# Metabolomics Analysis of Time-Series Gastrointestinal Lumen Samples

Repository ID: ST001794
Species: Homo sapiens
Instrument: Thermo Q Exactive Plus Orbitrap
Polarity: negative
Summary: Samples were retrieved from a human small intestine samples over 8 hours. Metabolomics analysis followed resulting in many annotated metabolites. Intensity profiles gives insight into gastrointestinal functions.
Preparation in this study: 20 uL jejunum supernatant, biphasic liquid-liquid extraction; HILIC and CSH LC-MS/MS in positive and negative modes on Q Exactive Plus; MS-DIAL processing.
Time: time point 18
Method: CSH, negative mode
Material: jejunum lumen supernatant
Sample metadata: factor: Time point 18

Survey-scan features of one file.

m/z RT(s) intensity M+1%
142.019 674 1.9e6 -
212.017 674 1.5e6 -
142.019 680 1.7e6 -
142.019 683 1.8e6 -
212.127 684 9.8e5 -
212.018 686 1.5e6 -
212.015 686 1.2e6 -
158.974 687 2.5e6 -
212.015 690 1.1e6 -
212.127 691 8.4e5 -
141.015 693 4.1e7 -
299.005 694 1.4e6 -
469.028 696 8.1e5 -
373.009 697 1.8e6 -
212.133 698 1.3e6 -
212.015 701 1.3e6 12
212.020 702 1.2e6 -
455.012 702 8.4e5 17
212.134 702 8.7e5 -
141.000 703 8.4e5 8
377.272 704 6.0e6 23
276.991 706 7.5e5 -
141.015 707 4.8e7 5
127.000 707 4.6e6 -
291.007 707 2.0e6 -
184.042 707 1.7e6 -
166.032 707 1.1e6 -
358.994 707 1.0e6 -
209.003 707 8.9e5 -
393.295 707 7.8e5 -
244.064 707 1.9e6 -
234.975 707 1.2e6 9
212.130 708 1.6e6 -
212.020 708 1.5e6 -
391.287 709 4.1e7 25
505.374 709 9.5e6 35
463.327 709 6.5e6 31
127.000 709 4.6e6 -
358.150 709 2.0e6 19
419.319 709 1.2e6 -
212.015 710 1.3e6 -
127.000 716 3.2e6 -
212.128 716 1.4e6 -
141.015 717 3.6e7 -
212.015 719 1.2e6 -
214.080 720 8.7e5 -
212.020 721 1.0e6 -
141.000 722 8.0e5 -
212.020 728 1.3e6 -
212.132 728 1.3e6 -
368.246 728 7.5e5 -
212.130 730 1.5e6 -
139.005 733 9.0e5 -
367.243 734 3.3e6 -
369.239 734 1.3e6 -
212.014 736 1.1e6 -
393.282 738 2.4e6 -
212.019 738 1.3e6 -
1025.961 742 1.1e6 81
283.263 744 3.1e6 18
143.106 744 1.8e6 -
127.000 744 1.5e6 -
139.005 744 1.2e6 -
325.183 744 8.5e5 -
186.112 744 8.3e5 -
157.122 747 1.1e6 -
212.020 748 1.1e6 12
255.232 748 3.3e6 -
293.175 748 1.5e6 -
211.928 748 1.4e6 -
311.168 748 9.4e5 -
212.016 750 1.3e6 -
212.129 754 1.3e6 -
214.080 754 7.6e5 -
212.021 754 8.1e5 -
433.334 756 7.0e6 29
239.095 756 9.7e5 -
409.290 756 8.4e5 23
212.021 756 9.3e5 -
157.122 756 8.7e5 -
127.000 758 2.1e6 -
197.047 760 3.0e6 6
287.993 761 3.5e6 14
288.030 761 3.4e6 12
230.048 761 8.4e5 -
158.974 762 1.3e7 -
244.064 762 3.9e6 10
508.984 762 1.3e6 -
426.981 762 1.1e6 -
157.010 762 1.1e6 -
344.978 762 1.0e6 -
286.111 762 8.1e5 -
387.025 762 4.5e7 11
469.028 762 2.8e7 12
373.009 762 1.8e7 10
551.031 762 1.8e7 16
127.000 762 1.5e7 3
455.012 762 1.4e7 12
537.015 762 1.1e7 16
291.007 762 1.1e7 8
633.034 762 1.1e7 16
619.018 762 9.2e6 -
715.038 762 7.2e6 -
701.022 762 6.4e6 -
235.973 762 6.3e6 7
358.994 762 4.4e6 -
440.997 762 4.1e6 9
523.000 762 3.9e6 13
209.003 762 3.7e6 6
605.003 762 3.7e6 -
687.006 762 2.9e6 -
184.042 762 2.8e6 11
276.991 762 2.2e6 -
166.032 762 1.7e6 9
463.011 762 1.3e6 -
590.987 762 1.1e6 -
316.103 762 1.0e6 14
298.129 762 8.9e5 12
403.020 762 7.5e5 -
141.015 762 1.8e8 0
305.022 762 4.6e7 9
223.019 762 2.4e7 7
142.019 762 8.3e6 1
358.150 762 2.5e6 19
427.017 762 2.0e6 -
299.005 762 1.5e6 -
509.020 762 1.3e6 -
381.008 762 1.2e6 -
511.016 762 1.1e6 -
591.024 762 9.9e5 -
593.019 762 9.7e5 -
234.975 763 2.0e6 7
345.015 763 1.9e6 -
413.002 763 1.0e6 -
158.974 763 1.4e7 3
115.919 763 7.8e5 -
156.980 763 7.8e5 -
159.974 764 1.7e6 9
212.020 765 1.1e6 -
127.000 766 1.5e6 -
212.017 768 1.2e6 10
212.133 770 1.0e6 -
212.020 770 8.9e5 -
